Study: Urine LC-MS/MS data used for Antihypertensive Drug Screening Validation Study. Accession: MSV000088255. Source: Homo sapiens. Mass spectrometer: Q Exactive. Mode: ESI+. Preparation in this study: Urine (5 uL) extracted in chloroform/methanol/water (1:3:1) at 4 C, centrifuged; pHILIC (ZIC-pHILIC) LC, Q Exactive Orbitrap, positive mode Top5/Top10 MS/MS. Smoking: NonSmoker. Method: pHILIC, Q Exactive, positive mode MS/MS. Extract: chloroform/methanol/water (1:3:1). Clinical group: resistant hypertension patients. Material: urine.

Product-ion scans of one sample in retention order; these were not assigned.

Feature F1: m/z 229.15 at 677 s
(70.0650, 100) (132.0651, 12) (229.1518, 5) (86.0596, 4) (68.0497, 3)

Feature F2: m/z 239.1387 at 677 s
(84.0810, 100) (239.1377, 53) (110.0597, 41) (130.0868, 14) (193.1350, 12) (194.0829, 8) (56.0498, 7) (128.1305, 6)

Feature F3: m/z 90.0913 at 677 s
(72.0806, 100) (90.0913, 53) (70.0650, 12)

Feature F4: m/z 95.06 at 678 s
(95.0602, 100) (53.9978, 89) (54.0344, 53) (68.0498, 26) (67.9338, 2)

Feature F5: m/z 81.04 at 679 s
(54.0343, 100) (53.9978, 34)

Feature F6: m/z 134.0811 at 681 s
(88.0753, 100) (70.0650, 66) (116.0711, 12) (63.9007, 5)

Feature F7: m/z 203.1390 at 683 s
(84.0804, 100) (203.1382, 73) (98.0962, 56) (143.1172, 22) (130.0855, 14) (112.1119, 13) (129.1381, 11) (161.1277, 11)
(70.0651, 9) (56.0499, 6) (67.0540, 5)

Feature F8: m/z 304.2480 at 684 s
(111.1164, 100) (69.0701, 78) (199.1685, 12) (55.0544, 12) (53.0024, 7) (83.0853, 4) (71.0492, 2)

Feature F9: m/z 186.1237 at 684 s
(121.9667, 100) (62.9294, 100) (186.1244, 59) (144.9813, 36) (140.1185, 6) (103.9555, 4) (125.1077, 4) (98.0601, 3)
(82.0653, 3)

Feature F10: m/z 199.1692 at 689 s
(69.0701, 100) (111.1165, 71) (55.0544, 14) (53.0025, 10) (83.0859, 2)

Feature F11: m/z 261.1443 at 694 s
(261.1445, 100) (215.1393, 41) (58.0653, 25) (100.0754, 5) (59.0730, 3) (92.9475, 3) (98.0601, 3) (60.0810, 3)
(68.0491, 3) (121.8646, 3) (56.0498, 3)

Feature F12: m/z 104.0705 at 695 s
(58.0656, 100) (104.0709, 26) (86.0597, 19) (57.0337, 14) (62.9819, 13) (95.1146, 3) (62.9398, 3) (79.1119, 3)
(57.0235, 3)

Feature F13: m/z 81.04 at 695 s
(54.0343, 100) (53.9977, 31) (62.0156, 3)

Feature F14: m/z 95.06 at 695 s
(95.0601, 100) (53.9978, 80) (54.0343, 46) (68.0497, 15)

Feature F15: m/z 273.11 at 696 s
(141.0654, 100) (95.0600, 18) (96.0685, 14) (61.0284, 2) (273.1086, 2)

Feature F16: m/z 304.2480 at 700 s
(111.1164, 100) (69.0700, 74) (199.1686, 13) (55.0544, 12) (53.0024, 6) (83.0852, 3)

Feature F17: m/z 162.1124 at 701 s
(162.1118, 100) (85.0644, 72) (116.1067, 60) (67.0546, 28) (57.0703, 15) (98.0960, 9) (71.0492, 4) (95.0486, 3)
(53.0023, 2) (57.0336, 2) (65.0386, 2)

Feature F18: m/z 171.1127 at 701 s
(125.1078, 100) (171.1134, 91) (108.0807, 18) (72.0446, 16) (57.0575, 14) (84.0805, 10) (89.0707, 7) (55.0543, 6)
(154.0866, 5) (83.0851, 3)

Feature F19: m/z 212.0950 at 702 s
(212.0958, 100) (58.0652, 14) (123.0110, 12) (72.0806, 11) (90.0914, 8) (168.0680, 4) (88.0753, 3) (59.0494, 2)
(53.0023, 2) (70.0649, 1)

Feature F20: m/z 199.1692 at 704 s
(69.0701, 100) (111.1165, 75) (55.0544, 17) (53.0024, 8) (83.0858, 2)

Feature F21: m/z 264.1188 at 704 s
(132.0765, 100) (264.1196, 53) (90.0548, 40) (120.9119, 2)

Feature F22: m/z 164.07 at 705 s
(100.0242, 100) (118.0349, 62) (123.0407, 17) (141.0512, 13) (82.0138, 7) (77.0083, 2) (111.1508, 2)

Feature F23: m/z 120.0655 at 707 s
(74.0601, 100) (56.0499, 54) (58.0656, 42) (102.0909, 27) (120.0652, 5)

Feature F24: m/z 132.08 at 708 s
(90.0548, 100) (132.0766, 86) (70.0649, 6)

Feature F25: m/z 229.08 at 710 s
(70.0650, 100) (132.0651, 12) (86.0597, 3) (68.0498, 2)

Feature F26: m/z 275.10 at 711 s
(234.0771, 100) (144.9927, 35) (128.9527, 17) (112.0731, 9)

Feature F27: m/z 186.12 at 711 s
(121.9668, 100) (62.9294, 89) (144.9826, 26) (140.1184, 15) (176.9372, 3) (68.0923, 3) (56.0502, 2)

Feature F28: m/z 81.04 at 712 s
(54.0343, 100) (53.9978, 25) (63.0232, 3)

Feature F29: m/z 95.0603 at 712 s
(95.0600, 100) (53.9977, 80) (54.0343, 52) (68.0496, 19)

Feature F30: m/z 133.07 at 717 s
(91.0583, 100) (90.0548, 52) (64.9275, 18) (109.9491, 17) (105.0005, 14) (88.0213, 7) (73.0105, 7) (123.9649, 3)
(91.9375, 3) (115.0706, 3) (88.0589, 2)
